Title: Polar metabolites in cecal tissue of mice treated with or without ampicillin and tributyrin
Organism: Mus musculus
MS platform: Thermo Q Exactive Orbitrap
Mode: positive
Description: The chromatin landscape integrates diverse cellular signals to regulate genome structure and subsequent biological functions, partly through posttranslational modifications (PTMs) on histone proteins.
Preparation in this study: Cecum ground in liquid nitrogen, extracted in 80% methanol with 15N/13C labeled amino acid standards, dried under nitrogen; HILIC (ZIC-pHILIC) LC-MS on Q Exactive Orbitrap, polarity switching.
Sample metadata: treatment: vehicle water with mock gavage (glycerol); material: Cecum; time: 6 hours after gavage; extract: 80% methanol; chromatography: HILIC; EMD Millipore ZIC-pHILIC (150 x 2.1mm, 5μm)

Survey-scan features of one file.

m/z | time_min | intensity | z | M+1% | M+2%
618.191 | 12.97 | 4.4e4 | - | - | -
184.073 | 13.00 | 5.7e5 | - | - | -
72.055 | 13.00 | 5.0e5 | - | - | -
522.202 | 13.00 | 5.0e5 | - | - | -
662.737 | 13.00 | 3.3e5 | 2 | 75 | -
791.288 | 13.00 | 2.5e5 | 2 | 50 | -
556.171 | 13.00 | 1.1e5 | - | - | -
726.300 | 13.00 | 8.2e4 | - | - | -
539.171 | 13.00 | 6.9e4 | - | - | -
780.301 | 13.00 | 6.6e4 | - | - | -
810.772 | 13.00 | 5.1e4 | - | - | -
739.266 | 13.03 | 6.4e4 | - | - | -
132.126 | 13.06 | 6.6e5 | - | - | -
57.045 | 13.06 | 5.6e5 | - | - | -
600.267 | 13.06 | 9.9e4 | - | - | -
602.729 | 13.06 | 6.0e4 | 2 | 47 | -
494.156 | 13.06 | 4.9e4 | - | - | -
786.164 | 13.09 | 3.1e5 | 1 | 33 | -
684.238 | 13.09 | 2.7e5 | 1 | 21 | 9
487.199 | 13.09 | 2.5e5 | 1 | 16 | -
580.286 | 13.09 | 5.9e4 | - | - | -
777.351 | 13.12 | 7.7e5 | 1 | 29 | 8
493.153 | 13.12 | 2.7e5 | - | - | -
463.181 | 13.12 | 2.3e5 | 2 | 54 | -
799.333 | 13.12 | 1.2e5 | 1 | 34 | -
815.306 | 13.12 | 5.9e4 | 1 | 29 | -
471.170 | 13.12 | 5.9e4 | 2 | 45 | -
492.157 | 13.12 | 5.6e4 | - | - | -
249.156 | 13.15 | 5.2e5 | - | - | -
361.165 | 13.15 | 2.8e5 | - | - | -
744.301 | 13.15 | 5.6e4 | - | - | -
57.045 | 13.18 | 6.7e5 | - | - | -
542.233 | 13.19 | 5.0e5 | 1 | 19 | -
782.388 | 13.19 | 1.5e5 | 1 | 33 | 9
804.369 | 13.19 | 1.1e5 | 1 | 34 | -
689.274 | 13.19 | 9.6e4 | 1 | 25 | 12
558.206 | 13.19 | 9.1e4 | 1 | 24 | -
525.285 | 13.22 | 7.2e5 | 1 | 18 | 4
673.302 | 13.22 | 2.4e5 | 1 | 22 | 3
656.355 | 13.22 | 9.2e4 | 1 | 22 | -
825.380 | 13.22 | 8.6e4 | 1 | 34 | -
509.181 | 13.22 | 5.3e4 | 1 | 23 | -
285.128 | 13.24 | 4.1e5 | - | - | -
264.143 | 13.24 | 3.9e5 | - | - | -
678.337 | 13.25 | 1.1e5 | 1 | 26 | -
809.406 | 13.25 | 8.9e4 | 1 | 33 | -
622.250 | 13.25 | 6.7e4 | 1 | 23 | -
547.268 | 13.25 | 6.4e4 | 1 | 12 | -
547.254 | 13.25 | 6.3e4 | 1 | 44 | 27
694.311 | 13.25 | 5.9e4 | 1 | 21 | 15
115.050 | 13.27 | 4.6e5 | - | - | -
719.180 | 13.28 | 9.6e4 | 1 | 27 | -
496.217 | 13.28 | 4.9e4 | - | - | -
57.045 | 13.31 | 5.9e5 | - | - | -
610.093 | 13.34 | 1.3e5 | 1 | 17 | 5
626.067 | 13.34 | 5.0e4 | 1 | 20 | 11
343.165 | 13.40 | 4.7e5 | - | - | -
250.051 | 13.43 | 6.2e5 | - | - | -
217.129 | 13.43 | 3.7e5 | - | - | -
241.129 | 13.43 | 1.8e5 | - | - | -
121.062 | 13.43 | 1.0e5 | - | - | -
131.082 | 13.46 | 6.9e5 | - | - | -
234.077 | 13.46 | 3.9e5 | - | - | -
91.052 | 13.46 | 3.8e5 | - | - | -
78.067 | 13.46 | 3.1e5 | - | - | -
249.145 | 13.46 | 2.8e5 | - | - | -
198.087 | 13.46 | 2.8e5 | - | - | -
209.003 | 13.46 | 1.9e5 | - | - | -
124.087 | 13.46 | 1.8e5 | - | - | -
202.082 | 13.46 | 1.7e5 | - | - | -
271.128 | 13.46 | 1.6e5 | - | - | -
107.065 | 13.50 | 3.3e5 | - | - | -
144.982 | 13.50 | 3.1e5 | - | - | -
135.101 | 13.50 | 2.5e5 | - | - | -
95.060 | 13.50 | 2.3e5 | - | - | -
146.980 | 13.50 | 1.2e5 | - | - | -
177.088 | 13.50 | 1.1e5 | - | - | -
281.040 | 13.50 | 1.1e5 | - | - | -
103.086 | 13.50 | 8.9e4 | - | - | -
122.081 | 13.53 | 4.0e5 | - | - | -
160.076 | 13.53 | 2.1e5 | - | - | -
146.081 | 13.53 | 1.8e5 | - | - | -
97.028 | 13.53 | 1.8e5 | - | - | -
224.977 | 13.53 | 1.8e5 | - | - | -
125.071 | 13.53 | 1.4e5 | - | - | -
261.056 | 13.53 | 1.2e5 | - | - | -
188.092 | 13.53 | 1.0e5 | - | - | -
115.123 | 13.53 | 7.7e4 | - | - | -
152.071 | 13.53 | 5.2e4 | - | - | -
102.128 | 13.56 | 3.7e5 | - | - | -
229.118 | 13.56 | 2.0e5 | - | - | -
58.065 | 13.56 | 1.2e5 | - | - | -
238.155 | 13.56 | 8.2e4 | - | - | -
101.115 | 13.56 | 7.4e4 | - | - | -
146.165 | 13.56 | 7.0e4 | - | - | -
76.076 | 13.56 | 6.2e4 | - | - | -
215.094 | 13.56 | 5.2e4 | - | - | -
151.062 | 13.56 | 5.2e4 | - | - | -
155.045 | 13.56 | 5.2e4 | - | - | -
209.069 | 13.56 | 4.9e4 | - | - | -
154.086 | 13.56 | 4.8e4 | - | - | -
160.108 | 13.59 | 6.7e5 | 1 | 6 | -
132.102 | 13.59 | 3.0e5 | - | - | -
191.164 | 13.59 | 1.4e5 | - | - | -
167.013 | 13.59 | 1.3e5 | - | - | -
143.045 | 13.59 | 1.2e5 | - | - | -
117.102 | 13.59 | 1.0e5 | - | - | -
127.086 | 13.59 | 9.9e4 | - | - | -
228.196 | 13.59 | 9.6e4 | - | - | -
144.102 | 13.59 | 9.4e4 | - | - | -
236.113 | 13.59 | 8.4e4 | - | - | -
204.098 | 13.59 | 8.3e4 | - | - | -
218.102 | 13.59 | 7.6e4 | - | - | -
291.022 | 13.59 | 6.5e4 | - | - | -
200.165 | 13.59 | 5.4e4 | - | - | -
92.071 | 13.59 | 4.5e4 | - | - | -
176.092 | 13.62 | 5.6e5 | 1 | 10 | -
262.129 | 13.62 | 4.1e5 | 1 | 9 | -
140.034 | 13.62 | 3.1e5 | - | - | -
269.040 | 13.62 | 2.3e5 | - | - | -
158.081 | 13.62 | 1.8e5 | - | - | -
157.170 | 13.62 | 1.2e5 | - | - | -
253.122 | 13.62 | 1.2e5 | - | - | -
82.052 | 13.62 | 1.1e5 | - | - | -
155.107 | 13.62 | 9.3e4 | - | - | -
195.123 | 13.62 | 6.2e4 | - | - | -
196.982 | 13.62 | 5.8e4 | - | - | -
129.139 | 13.62 | 5.4e4 | - | - | -
180.087 | 13.66 | 4.2e5 | - | - | -
83.060 | 13.66 | 3.3e5 | - | - | -
240.142 | 13.66 | 1.2e5 | - | - | -
285.014 | 13.66 | 1.0e5 | - | - | -
298.097 | 13.66 | 9.6e4 | - | - | -
181.008 | 13.66 | 9.6e4 | - | - | -
100.039 | 13.66 | 9.1e4 | - | - | -
126.055 | 13.66 | 7.9e4 | - | - | -
100.050 | 13.66 | 7.3e4 | - | - | -
60.056 | 13.66 | 6.8e4 | - | - | -
168.096 | 13.66 | 6.6e4 | - | - | -
116.107 | 13.66 | 6.1e4 | - | - | -
251.054 | 13.66 | 4.8e4 | - | - | -
193.134 | 13.66 | 4.7e4 | - | - | -
332.186 | 13.66 | 4.5e4 | - | - | -
162.076 | 13.69 | 7.6e5 | 1 | 6 | -
112.087 | 13.69 | 7.4e5 | - | - | -
276.196 | 13.69 | 4.7e5 | 1 | 22 | -
178.059 | 13.69 | 3.8e5 | - | - | -
61.040 | 13.69 | 3.5e5 | - | - | -
106.086 | 13.69 | 3.1e5 | - | - | -
194.033 | 13.69 | 1.6e5 | - | - | -
99.055 | 13.69 | 1.2e5 | - | - | -
187.070 | 13.69 | 1.2e5 | - | - | -
241.155 | 13.69 | 9.9e4 | - | - | -
279.119 | 13.69 | 9.3e4 | - | - | -
174.113 | 13.69 | 8.4e4 | - | - | -
83.085 | 13.69 | 6.0e4 | - | - | -
109.101 | 13.69 | 6.0e4 | - | - | -
252.048 | 13.69 | 5.5e4 | - | - | -
89.060 | 13.69 | 5.2e4 | - | - | -
135.084 | 13.69 | 5.2e4 | - | - | -
170.092 | 13.69 | 5.0e4 | - | - | -
200.041 | 13.69 | 4.9e4 | - | - | -
110.060 | 13.69 | 4.7e4 | - | - | -
164.085 | 13.72 | 4.3e5 | - | - | -
185.056 | 13.72 | 3.8e5 | - | - | -
157.074 | 13.72 | 3.6e5 | - | - | -
261.108 | 13.72 | 2.1e5 | - | - | -
404.168 | 13.72 | 2.0e5 | - | - | -
259.093 | 13.72 | 1.9e5 | - | - | -
192.087 | 13.72 | 1.6e5 | - | - | -
296.116 | 13.72 | 1.4e5 | - | - | -
58.065 | 13.72 | 1.3e5 | - | - | -
103.050 | 13.72 | 1.3e5 | - | - | -
235.092 | 13.72 | 1.0e5 | - | - | -
187.133 | 13.72 | 8.1e4 | - | - | -
196.073 | 13.72 | 7.5e4 | - | - | -
232.082 | 13.72 | 7.3e4 | - | - | -
286.151 | 13.72 | 6.4e4 | - | - | -
278.212 | 13.72 | 6.3e4 | - | - | -
101.107 | 13.72 | 5.6e4 | - | - | -
194.102 | 13.72 | 5.4e4 | - | - | -
210.076 | 13.72 | 5.4e4 | - | - | -
173.137 | 13.72 | 5.2e4 | - | - | -
220.133 | 13.72 | 4.6e4 | - | - | -
164.092 | 13.75 | 6.2e5 | - | - | -
118.079 | 13.75 | 4.1e5 | - | - | -
92.016 | 13.75 | 3.3e5 | - | - | -
172.116 | 13.75 | 1.4e5 | - | - | -
349.118 | 13.75 | 1.3e5 | - | - | -
304.161 | 13.75 | 8.8e4 | - | - | -
203.044 | 13.75 | 6.7e4 | - | - | -
96.922 | 13.75 | 6.2e4 | - | - | -
367.164 | 13.75 | 6.1e4 | - | - | -
332.097 | 13.75 | 5.9e4 | - | - | -
80.948 | 13.75 | 5.8e4 | - | - | -
113.090 | 13.75 | 5.4e4 | - | - | -
102.128 | 13.78 | 4.3e5 | - | - | -
83.060 | 13.78 | 3.5e5 | - | - | -
72.981 | 13.78 | 2.7e5 | - | - | -
184.073 | 13.78 | 1.8e5 | - | - | -
